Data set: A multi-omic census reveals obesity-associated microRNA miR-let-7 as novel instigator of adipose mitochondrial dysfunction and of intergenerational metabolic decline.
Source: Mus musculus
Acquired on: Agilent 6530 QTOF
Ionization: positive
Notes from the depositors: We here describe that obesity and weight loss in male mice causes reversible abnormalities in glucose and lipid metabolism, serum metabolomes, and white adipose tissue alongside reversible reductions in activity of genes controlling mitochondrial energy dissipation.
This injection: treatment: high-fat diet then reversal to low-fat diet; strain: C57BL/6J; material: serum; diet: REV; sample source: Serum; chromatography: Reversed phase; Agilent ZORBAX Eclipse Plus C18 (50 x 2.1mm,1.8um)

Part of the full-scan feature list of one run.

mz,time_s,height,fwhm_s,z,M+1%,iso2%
129.018,85,2.1e4,3,-,-,-
409.020,85,2.1e4,3,1,16,5
175.023,85,1.7e4,2,1,9,4
429.025,85,1.5e4,3,1,14,-
193.034,85,1.2e4,3,1,8,-
438.981,85,1.2e4,2,1,21,14
224.149,85,1.1e4,2,1,14,-
106.086,85,9.4e3,25,-,-,-
147.029,85,9.1e3,3,-,-,-
287.980,85,8.4e3,4,1,14,-
407.040,85,7.8e3,2,-,-,-
314.089,85,7.3e3,2,1,14,-
157.013,85,5.2e3,3,-,-,-
615.033,85,5.2e3,2,1,20,-
139.003,85,5.0e3,3,-,-,-
312.112,85,2.4e4,2,1,15,-
236.999,85,1.9e4,4,-,-,-
294.101,85,4.8e3,1,-,-,-
307.024,86,4.3e3,4,-,-,-
290.135,86,1.1e4,2,-,-,-
129.051,87,1.0e4,2,-,-,-
135.003,88,7.5e3,3,-,-,-
218.139,88,6.5e3,2,-,-,-
248.150,89,5.9e4,2,1,13,-
635.141,89,2.8e4,3,1,32,20
667.078,89,5.6e3,3,1,32,28
307.085,89,2.0e5,3,2,26,-
613.160,89,1.8e5,2,1,25,14
484.117,89,5.6e3,2,1,20,14
262.128,90,8.0e3,3,-,-,-
202.118,90,4.8e3,6,-,-,-
233.114,90,4.4e3,2,-,-,-
153.041,91,7.6e4,3,-,-,-
152.032,91,9.1e3,3,-,-,-
130.050,91,1.8e5,3,1,7,-
259.093,91,1.2e4,2,1,15,-
84.045,91,5.7e3,3,-,-,-
263.125,91,4.8e3,3,-,-,-
175.023,91,4.4e3,3,-,-,-
184.058,92,1.3e4,2,-,-,-
162.077,92,8.4e3,3,-,-,-
192.069,92,4.4e3,2,-,-,-
154.048,95,8.4e3,3,-,-,-
132.072,95,5.8e3,3,-,-,-
114.063,95,5.4e3,2,-,-,-
113.035,96,4.6e4,3,-,-,-
245.078,96,2.4e4,3,1,10,-
267.059,96,7.4e3,2,-,-,-
87.044,97,4.9e3,2,-,-,-
248.150,98,1.1e5,3,1,13,2
344.134,98,5.3e3,4,1,23,-
339.156,100,1.2e5,4,1,18,3
361.137,100,4.3e3,4,1,28,-
261.145,101,9.7e3,2,-,-,-
182.082,102,7.8e5,3,1,10,1
165.055,102,9.0e4,3,1,11,2
136.076,102,7.3e4,3,1,10,-
123.044,102,2.0e4,3,1,10,-
278.125,102,5.1e3,3,-,-,-
204.064,102,1.0e4,3,-,-,-
119.050,102,8.7e3,3,-,-,-
147.045,102,6.3e3,3,1,16,-
280.093,102,4.4e3,2,-,-,-
182.985,104,5.0e3,16,-,-,-
158.003,104,5.4e3,15,-,-,-
141.959,105,8.2e3,17,-,-,-
189.074,105,4.5e3,3,-,-,-
100.076,106,7.7e3,17,-,-,-
132.102,108,1.6e6,3,1,7,1
86.097,108,3.3e5,3,1,6,-
154.083,109,4.5e3,3,-,-,-
101.024,109,3.1e4,3,1,6,-
162.998,109,9.4e3,4,1,8,-
275.008,109,6.2e3,4,-,-,-
213.980,110,1.4e4,5,-,-,-
261.019,110,6.1e3,4,-,-,-
279.029,110,8.1e3,4,-,-,-
339.155,112,8.4e4,3,1,19,3
294.155,113,2.6e4,4,1,15,3
276.144,113,5.1e3,3,1,17,-
268.105,114,3.8e5,3,1,13,2
136.062,114,3.4e4,3,1,8,-
290.086,114,8.1e3,3,-,-,-
351.091,114,4.5e3,4,-,-,-
127.037,114,8.4e3,4,-,-,-
87.045,115,3.7e4,3,1,5,-
233.060,115,1.7e4,4,-,-,-
149.019,115,1.3e4,4,-,-,-
105.054,115,8.5e3,3,1,9,-
337.108,115,1.4e4,4,1,17,-
247.048,115,5.8e3,4,-,-,-
241.026,115,5.5e3,4,1,17,-
43.018,115,4.3e3,3,-,-,-
200.000,115,6.4e3,4,-,-,-
132.102,118,2.0e6,4,1,7,1
86.097,118,3.7e5,4,1,6,-
294.155,123,2.1e4,6,1,16,3
140.068,124,5.4e3,22,1,12,-
319.053,125,1.1e4,3,-,-,-
297.071,125,2.4e4,3,1,8,-
275.090,125,2.0e4,3,1,11,-
252.144,125,4.9e3,3,-,-,-
87.044,126,4.8e3,3,-,-,-
306.081,127,5.6e3,3,-,-,-
284.100,127,2.0e4,3,1,12,-
175.047,127,1.3e4,3,-,-,-
153.065,127,4.9e3,3,1,13,-
152.057,127,9.0e3,3,-,-,-
291.070,129,2.9e4,4,1,13,2
137.046,129,5.8e4,3,1,7,-
269.089,129,2.8e4,3,1,13,-
559.151,129,1.7e4,3,1,29,6
276.144,129,6.9e3,4,1,16,-
307.045,130,7.1e3,5,1,18,-
106.086,132,5.9e3,25,-,-,-
164.074,132,5.7e3,3,1,11,-
218.139,136,1.1e5,3,1,12,2
229.154,139,5.5e3,4,1,16,-
348.177,140,5.0e4,3,1,18,3
922.010,143,3.7e4,219,-,-,-
189.103,146,6.3e3,3,1,16,-
294.017,150,7.8e3,3,1,7,-
125.986,150,4.6e3,88,-,-,-
268.176,151,7.0e3,3,1,14,-
187.058,152,2.2e4,3,1,8,-
165.076,152,1.0e4,3,1,10,-
182.103,152,8.7e3,3,-,-,-
189.053,153,6.1e3,4,-,-,-
173.079,153,1.3e5,4,1,7,1
151.096,153,6.1e4,3,1,8,2
168.123,153,2.0e4,3,1,8,-
89.060,153,5.6e3,3,1,10,-
262.164,154,1.1e4,4,1,16,-
262.165,155,1.2e4,3,1,16,-
415.119,162,7.2e3,8,-,-,-
43.055,162,5.1e3,4,-,-,-
84.081,162,5.6e3,5,1,10,-
114.066,162,4.7e3,34,-,-,-
160.076,163,1.6e5,5,1,11,1
177.102,163,1.5e5,4,1,12,-
353.197,163,1.0e4,4,1,23,-
118.086,163,8.2e3,29,-,-,-
102.014,167,4.6e3,83,-,-,-
339.155,175,6.6e3,15,-,-,-
115.040,175,4.7e3,3,-,-,-
122.093,177,6.1e3,5,1,13,-
106.086,181,4.4e3,43,-,-,-
153.041,181,7.4e3,4,1,10,-
285.083,182,1.1e4,4,-,-,-
189.102,187,9.2e3,4,1,14,-
143.037,188,7.7e3,122,-,-,-
182.985,190,9.4e3,103,-,-,-
121.051,193,9.9e4,159,-,-,-
141.958,194,1.6e4,101,-,-,-
247.129,197,2.1e4,4,1,16,4
140.068,198,5.2e3,14,-,-,-
144.065,198,1.1e4,4,-,-,-
158.003,201,8.2e3,115,-,-,-
209.092,202,9.6e3,3,-,-,-
279.101,204,1.8e4,3,1,15,7
233.100,206,5.1e3,5,-,-,-
923.012,207,8.3e3,219,-,-,-
378.133,209,5.8e3,2,1,22,-
149.060,209,9.1e3,3,1,12,-
166.087,210,1.4e6,3,1,10,1
120.081,210,2.9e5,3,-,-,-
121.081,210,3.9e4,2,-,-,-
103.054,210,1.9e4,3,1,10,9
131.049,210,1.2e4,3,1,12,-
107.049,210,8.4e3,3,1,16,-
77.039,210,7.9e3,3,1,8,-
168.064,214,5.8e3,2,-,-,-
406.712,215,8.8e4,2,2,40,-
319.115,215,6.7e4,2,1,11,3
146.081,215,5.9e4,3,1,8,-
341.097,215,4.0e4,2,1,14,-
76.040,215,2.3e4,3,1,5,-
812.413,215,1.8e4,2,1,45,15
363.079,215,1.7e4,2,1,12,-
357.069,215,5.4e3,2,-,-,-
328.140,215,5.1e3,7,1,31,-
397.706,215,4.4e3,2,2,42,-
127.050,215,1.5e4,2,-,-,-
296.170,217,7.4e3,2,1,17,-
198.074,217,5.1e3,3,-,-,-
308.033,218,6.2e4,2,1,7,2
330.015,218,1.4e4,2,1,9,-
140.068,219,4.5e3,14,-,-,-
178.122,219,5.3e3,11,1,19,-
231.085,220,1.1e4,2,-,-,-
290.160,220,1.0e4,2,1,19,-
312.201,220,6.2e3,2,1,19,-
387.710,220,5.7e3,2,2,47,-
311.124,221,2.5e4,2,1,16,3
201.074,223,5.0e3,2,-,-,-
302.122,225,1.6e4,2,-,-,-
384.115,225,1.4e4,2,1,16,-
217.105,226,3.6e5,2,1,9,1
195.123,226,2.4e5,2,1,9,1
212.150,226,2.8e4,2,1,9,2
